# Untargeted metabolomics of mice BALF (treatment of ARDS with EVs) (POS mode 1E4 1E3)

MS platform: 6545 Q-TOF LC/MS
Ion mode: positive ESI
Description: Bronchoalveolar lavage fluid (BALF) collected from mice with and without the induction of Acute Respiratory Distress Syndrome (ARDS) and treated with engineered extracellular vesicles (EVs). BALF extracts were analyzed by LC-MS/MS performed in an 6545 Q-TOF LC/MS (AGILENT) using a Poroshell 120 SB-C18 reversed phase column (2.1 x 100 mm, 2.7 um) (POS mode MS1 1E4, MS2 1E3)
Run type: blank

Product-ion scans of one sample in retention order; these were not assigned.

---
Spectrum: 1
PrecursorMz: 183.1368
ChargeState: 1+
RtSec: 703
mass_to_charge: [183.135, 132.983, 144.929, 103.012, 107.084, 165.010, 133.026, 159.903, 118.967, 105.018, 56.963, 69.983, 153.061, 109.963, 164.976, 136.930, 106.948, 103.037]
intensity: [100, 38, 30, 28, 27, 25, 25, 22, 21, 19, 17, 16, 16, 8, 5, 4, 4, 3]

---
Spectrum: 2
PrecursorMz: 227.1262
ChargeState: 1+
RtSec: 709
mass_to_charge: [84.959, 194.936, 227.125, 150.948, 161.952, 57.071, 179.994, 130.946, 208.964, 90.977, 165.934, 150.870, 166.954, 177.089, 158.976, 176.988, 197.032, 194.989]
intensity: [100, 73, 46, 42, 38, 35, 32, 26, 24, 23, 22, 16, 14, 12, 6, 6, 5, 3]

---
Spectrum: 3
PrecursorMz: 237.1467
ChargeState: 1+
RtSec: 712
mass_to_charge: [192.942, 218.937, 126.942, 190.943, 158.991, 163.116, 117.000, 204.886, 58.959, 205.064, 191.002, 172.943, 122.016, 69.033, 84.959, 129.040, 137.000, 208.909]
intensity: [100, 70, 48, 45, 40, 39, 34, 32, 30, 29, 28, 25, 24, 24, 23, 21, 20, 19]

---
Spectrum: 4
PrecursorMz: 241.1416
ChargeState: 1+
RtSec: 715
mass_to_charge: [93.068, 84.960, 191.006, 73.043, 179.958, 71.047, 222.914, 190.966, 163.937, 159.067, 139.105, 123.079, 209.109, 164.941, 204.983, 208.973, 126.984, 223.869]
intensity: [100, 83, 61, 50, 50, 41, 34, 33, 28, 27, 22, 21, 19, 18, 16, 14, 13, 10]

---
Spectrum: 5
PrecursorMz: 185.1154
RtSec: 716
mass_to_charge: [185.116, 152.947, 153.031, 166.996, 125.093, 106.973, 120.941, 111.079, 78.924, 149.130, 138.919, 152.979, 167.050, 166.943, 119.850, 153.873, 167.891, 153.077]
intensity: [100, 20, 10, 9, 8, 6, 5, 4, 3, 3, 2, 2, 1, 1, 1, 1, 1, 1]

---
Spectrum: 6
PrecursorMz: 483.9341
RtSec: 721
mass_to_charge: [483.933, 465.785, 450.936, 451.226, 465.838, 451.923, 466.815, 219.078, 452.234, 435.786]
intensity: [100, 2, 1, 1, 1, 1, 1, 1, 1, 1]

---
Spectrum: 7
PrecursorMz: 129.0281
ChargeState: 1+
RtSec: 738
mass_to_charge: [97.004, 84.961, 76.997, 56.942, 85.013, 105.003, 68.984, 100.929, 70.981, 72.932, 97.938, 79.013, 109.024]
intensity: [100, 27, 27, 26, 15, 11, 10, 8, 5, 5, 4, 4, 4]

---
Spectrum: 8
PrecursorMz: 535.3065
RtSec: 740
mass_to_charge: [535.309, 488.736, 519.275, 503.015, 526.017, 503.041, 493.312, 528.996, 517.025, 276.153, 517.991, 485.985, 520.365, 503.955, 501.848, 243.152, 265.166, 297.168]
intensity: [100, 4, 4, 4, 2, 2, 2, 2, 2, 1, 1, 1, 1, 1, 1, 1, 1, 1]

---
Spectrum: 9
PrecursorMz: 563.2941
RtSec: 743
mass_to_charge: [563.294, 547.956, 541.632, 531.084, 554.816, 530.958, 554.325, 507.917, 505.827, 548.292, 522.846, 237.145, 193.116, 532.042, 548.709, 419.390, 553.181, 560.590]
intensity: [100, 17, 8, 6, 6, 5, 5, 4, 4, 4, 4, 4, 3, 3, 2, 2, 2, 2]

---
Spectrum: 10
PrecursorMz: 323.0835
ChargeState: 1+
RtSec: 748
mass_to_charge: [160.992, 277.075, 219.036, 199.100, 261.890, 259.023, 278.078, 226.902, 291.159, 323.082, 192.908, 80.023, 258.931, 305.178, 112.989, 276.987, 84.080, 255.842]
intensity: [100, 38, 20, 17, 16, 9, 9, 9, 9, 8, 8, 8, 8, 7, 7, 7, 7, 7]

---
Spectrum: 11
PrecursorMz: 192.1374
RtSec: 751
mass_to_charge: [192.139, 119.052, 127.970, 58.065, 145.972, 159.981, 174.997, 147.049, 163.951, 160.945, 146.977, 175.094, 59.052, 174.947, 124.843, 57.925, 115.138, 98.990]
intensity: [100, 18, 7, 6, 6, 6, 5, 5, 5, 4, 4, 2, 2, 2, 1, 1, 1, 1]

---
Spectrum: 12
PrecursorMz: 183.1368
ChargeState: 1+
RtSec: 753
mass_to_charge: [132.982, 133.025, 71.049, 136.928, 119.011, 123.114, 106.984, 91.054, 125.092, 125.072, 150.915, 163.012, 56.964, 110.980, 107.085, 165.011, 103.010, 82.982]
intensity: [100, 91, 80, 61, 57, 50, 39, 38, 35, 25, 24, 20, 19, 18, 15, 13, 12, 12]
